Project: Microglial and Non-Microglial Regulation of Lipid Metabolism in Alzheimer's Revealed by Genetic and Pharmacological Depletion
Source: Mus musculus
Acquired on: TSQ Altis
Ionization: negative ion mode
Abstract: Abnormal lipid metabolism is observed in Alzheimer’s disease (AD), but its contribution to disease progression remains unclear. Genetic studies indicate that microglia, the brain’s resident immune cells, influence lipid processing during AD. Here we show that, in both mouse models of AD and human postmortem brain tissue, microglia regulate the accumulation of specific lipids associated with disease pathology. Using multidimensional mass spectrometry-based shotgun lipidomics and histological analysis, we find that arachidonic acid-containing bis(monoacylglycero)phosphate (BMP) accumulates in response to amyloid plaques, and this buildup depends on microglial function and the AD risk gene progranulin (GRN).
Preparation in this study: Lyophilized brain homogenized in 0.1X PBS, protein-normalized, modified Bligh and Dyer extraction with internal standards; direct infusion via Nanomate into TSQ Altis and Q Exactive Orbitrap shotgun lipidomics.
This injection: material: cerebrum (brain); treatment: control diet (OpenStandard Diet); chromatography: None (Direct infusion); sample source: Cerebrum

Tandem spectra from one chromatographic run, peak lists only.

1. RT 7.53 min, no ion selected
550.631 [3101]
551.587 [764]
561.417 [635]
564.530 [10000]
585.000 [884]
592.833 [526]
648.334 [1423]
657.584 [631]
673.383 [689]
697.583 [418]

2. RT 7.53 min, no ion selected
513.259 [3479]
550.525 [3955]
551.583 [3096]
563.500 [658]
564.406 [10000]
565.565 [1285]
570.418 [461]
590.167 [424]
592.583 [104]
646.750 [363]
648.834 [1462]

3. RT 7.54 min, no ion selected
550.506 [5049]
551.511 [223]
552.417 [180]
561.355 [105]
564.534 [10000]
565.334 [604]
566.278 [244]
686.750 [137]

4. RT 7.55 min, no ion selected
550.471 [10000]
551.449 [2092]
561.090 [2009]
564.515 [3728]
565.667 [612]
595.333 [252]
608.253 [1932]
619.250 [2581]
620.167 [551]
647.667 [823]
665.333 [157]
666.751 [3625]
668.500 [1487]

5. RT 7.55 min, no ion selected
550.502 [4629]
551.381 [1538]
564.503 [10000]
565.500 [1138]
573.253 [2639]
583.333 [524]
592.504 [303]
607.000 [452]
617.583 [789]
646.500 [2202]
659.667 [216]

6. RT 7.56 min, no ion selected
550.474 [7104]
551.333 [3274]
564.480 [10000]
565.583 [3052]
566.583 [151]
580.086 [971]
592.250 [335]
619.667 [1361]
621.833 [288]
632.834 [2505]
648.672 [479]
673.417 [784]

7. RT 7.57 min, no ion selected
524.833 [197]
550.702 [10000]
551.335 [5181]
554.500 [1608]
561.500 [2847]
564.665 [7515]
565.500 [549]
569.417 [277]
577.417 [831]
582.667 [285]
594.418 [1411]
646.667 [613]
647.169 [2749]
661.424 [1804]

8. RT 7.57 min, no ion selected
546.583 [2192]
550.229 [7686]
550.762 [1638]
551.421 [2498]
559.250 [2324]
564.583 [10000]
565.454 [2417]
567.250 [7690]
634.583 [1436]
646.583 [429]
647.833 [741]
662.707 [6318]
675.421 [1337]

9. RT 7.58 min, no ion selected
516.250 [2365]
541.417 [151]
550.524 [4937]
560.583 [229]
564.389 [10000]
565.600 [6982]
575.417 [411]
583.419 [1901]
646.833 [348]
647.750 [417]
677.833 [227]

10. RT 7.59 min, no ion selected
523.083 [629]
527.338 [800]
550.440 [10000]
561.500 [339]
564.544 [4224]
565.466 [3232]
566.750 [153]
580.583 [397]
646.833 [535]
649.501 [719]
675.500 [431]

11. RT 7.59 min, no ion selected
539.584 [246]
550.389 [3628]
551.510 [609]
564.413 [10000]

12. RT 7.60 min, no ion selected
550.530 [4727]
551.622 [4683]
564.569 [10000]
565.584 [842]
577.502 [514]
578.754 [2101]
579.256 [1315]
